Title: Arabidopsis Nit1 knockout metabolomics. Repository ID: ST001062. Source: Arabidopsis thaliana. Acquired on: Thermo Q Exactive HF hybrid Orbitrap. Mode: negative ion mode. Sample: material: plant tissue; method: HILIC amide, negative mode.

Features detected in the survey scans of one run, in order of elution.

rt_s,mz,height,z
255,155.0090,5.5e5,-
255,130.9975,5.2e5,-
255,68.9968,4.7e5,-
255,67.0176,4.4e5,-
255,63.5046,4.0e5,-
256,228.0512,3.1e6,-
256,208.9855,2.1e6,-
256,391.0330,2.0e6,1
256,339.0935,1.3e6,-
256,73.0282,1.3e6,-
256,315.0033,9.1e5,-
256,120.9954,7.5e5,-
256,210.9826,7.2e5,-
256,447.9593,7.2e5,1
256,390.0370,6.8e5,-
256,174.0159,5.6e5,-
256,115.9196,5.5e5,-
256,290.9449,5.0e5,-
256,308.0546,4.8e5,-
256,88.9868,4.4e5,-
256,837.4842,4.1e5,-
256,189.0036,3.9e5,-
256,161.0084,3.5e5,-
256,320.0627,3.1e5,-
256,361.1510,1.8e6,1
256,124.9870,1.3e6,-
256,400.9452,1.3e6,1
256,159.0291,1.1e6,-
256,287.0047,9.7e5,-
256,80.9155,9.7e5,-
256,275.0413,9.4e5,-
256,421.1640,8.9e5,-
256,127.0027,8.8e5,-
256,78.9175,7.9e5,-
256,817.5155,7.7e5,1
256,86.7562,5.5e5,-
256,418.1358,4.4e5,-
256,154.9977,4.1e5,-
256,94.9796,3.2e5,-
256,409.0992,3.1e5,-
256,213.0170,2.8e5,-
256,60.9918,2.7e5,-
257,141.0184,2.8e5,-
257,248.0236,1.0e6,-
257,289.0569,4.0e5,-
257,313.0241,3.6e5,-
257,86.7578,2.9e5,-
258,259.1190,1.2e6,-
258,173.0503,9.2e5,-
258,335.0627,5.4e5,-
258,99.0107,4.7e5,-
258,193.0234,2.7e5,-
258,815.5009,1.7e6,1
258,135.0441,1.1e6,-
258,143.0340,9.9e5,-
258,238.0286,6.4e5,-
258,204.7911,5.7e5,-
258,361.8325,3.3e5,-
260,130.0217,1.7e6,-
260,101.0233,1.6e6,-
260,222.7646,1.1e6,-
260,208.7861,3.7e5,-
260,395.8114,3.2e5,-
260,78.9176,3.7e6,-
260,83.0126,2.8e6,-
260,178.8146,9.7e5,-
260,224.7628,9.4e5,-
260,206.7888,7.3e5,-
260,172.9661,6.7e5,-
260,180.8123,6.4e5,-
260,250.7389,5.6e5,-
260,163.0240,5.0e5,-
260,220.7666,4.7e5,-
260,288.9568,4.6e5,-
260,399.0937,4.4e5,-
260,397.8086,4.3e5,-
260,294.6887,4.2e5,-
260,142.9657,3.8e5,-
260,296.6868,3.5e5,-
260,252.7368,3.0e5,-
260,68.2356,3.0e5,-
260,467.0750,3.0e5,-
260,67.7362,2.9e5,-
260,421.0510,3.1e6,1
260,404.1202,1.9e6,1
260,379.0979,1.4e6,1
260,547.1468,1.0e6,-
260,378.1047,7.6e5,-
260,176.8166,6.4e5,-
260,143.0016,6.3e5,-
260,119.0491,5.0e5,-
260,399.0573,4.8e5,-
260,96.7822,4.4e5,-
260,290.9546,3.6e5,-
260,179.0707,3.6e5,-
260,103.0044,2.9e5,-
260,465.0769,2.7e5,-
262,134.0461,4.3e5,-
262,83.0126,1.8e6,-
262,297.1017,5.4e5,-
262,295.1036,4.5e5,-
262,555.2952,3.2e5,-
262,421.1277,2.9e5,-
262,548.1502,2.8e5,-
263,417.1409,4.0e6,1
263,117.0182,1.9e6,-
263,445.1406,3.4e5,-
264,140.9853,2.8e5,-
264,345.1195,1.5e6,1
264,136.8621,5.6e5,-
264,161.0083,4.2e5,-
264,259.1191,4.1e5,-
264,353.0368,4.0e5,-
264,245.0070,3.5e5,-
264,165.0186,3.4e5,-
264,309.1196,3.3e5,-
264,210.9826,3.1e5,-
264,91.0025,2.1e6,-
264,444.1373,1.4e6,-
264,353.8587,7.6e5,-
264,567.2094,4.9e5,-
264,584.1996,4.2e5,-
265,132.8668,2.0e6,-
265,317.8818,4.5e5,-
265,100.9325,1.4e6,-
265,83.0126,1.4e6,-
266,89.0232,1.2e6,-
267,132.8668,1.6e6,-
267,521.2035,1.4e6,1
267,209.0664,9.7e5,1
267,163.0604,5.2e5,1
267,186.1130,3.2e5,-
268,309.0831,1.4e6,1
268,160.0607,8.1e5,-
270,160.0607,1.3e6,1
270,142.0500,1.1e6,1
270,98.0236,3.0e5,-
270,297.1016,2.9e5,-
271,89.0232,9.3e5,1
271,565.1937,8.5e5,1
273,134.0462,8.7e5,-
274,299.0776,4.8e5,-
274,581.1887,3.3e5,-
274,146.9377,7.2e5,-
275,190.9279,8.1e5,-
275,112.9845,4.6e5,-
275,177.0398,2.7e5,-
275,311.1352,3.1e6,1
275,132.8668,1.8e6,-
275,147.0654,1.6e6,-
275,160.8412,1.6e6,-
275,187.8605,1.5e6,1
275,162.8383,1.4e6,1
275,134.8640,1.2e6,-
275,197.8075,1.2e6,-
275,323.0986,1.1e6,1
275,195.8104,9.6e5,-
275,351.8617,8.4e5,1
275,211.0280,7.4e5,-
275,291.0725,6.6e5,1
275,199.8046,6.1e5,-
275,146.9650,4.3e5,-
275,263.0160,3.3e5,-
275,357.1196,2.9e5,-
275,355.8557,2.8e5,-
275,200.0196,3.0e5,-
276,214.8797,9.3e5,-
276,171.0656,3.1e5,-
276,216.8768,2.9e5,-
276,241.8990,2.9e5,-
276,94.0286,2.8e5,-
277,167.0554,2.4e6,1
277,91.0025,2.0e6,1
277,239.0773,2.8e6,1
277,72.9918,8.7e5,-
277,322.0936,3.6e5,-
278,61.9780,2.7e5,-
278,83.0126,3.7e6,-
279,200.0019,1.9e6,1
279,100.0109,1.5e6,-
279,279.0546,1.0e6,-
279,321.0638,6.9e5,-
279,255.0544,5.1e5,-
279,309.1019,4.8e5,-
279,263.0564,4.7e5,-
279,147.0290,2.2e6,-
279,385.1509,1.3e6,1
279,113.9903,8.5e5,-
279,418.1363,3.8e5,-
279,313.1331,3.5e5,-
279,240.9966,2.7e5,-
280,189.0035,5.8e5,-
280,325.1144,5.0e5,-
280,63.5046,3.5e5,-
280,391.0331,3.3e6,1
280,124.9870,1.5e6,-
280,127.0026,7.4e5,-
280,63.5035,6.5e5,-
280,86.7562,5.9e5,-
280,88.9868,4.6e5,-
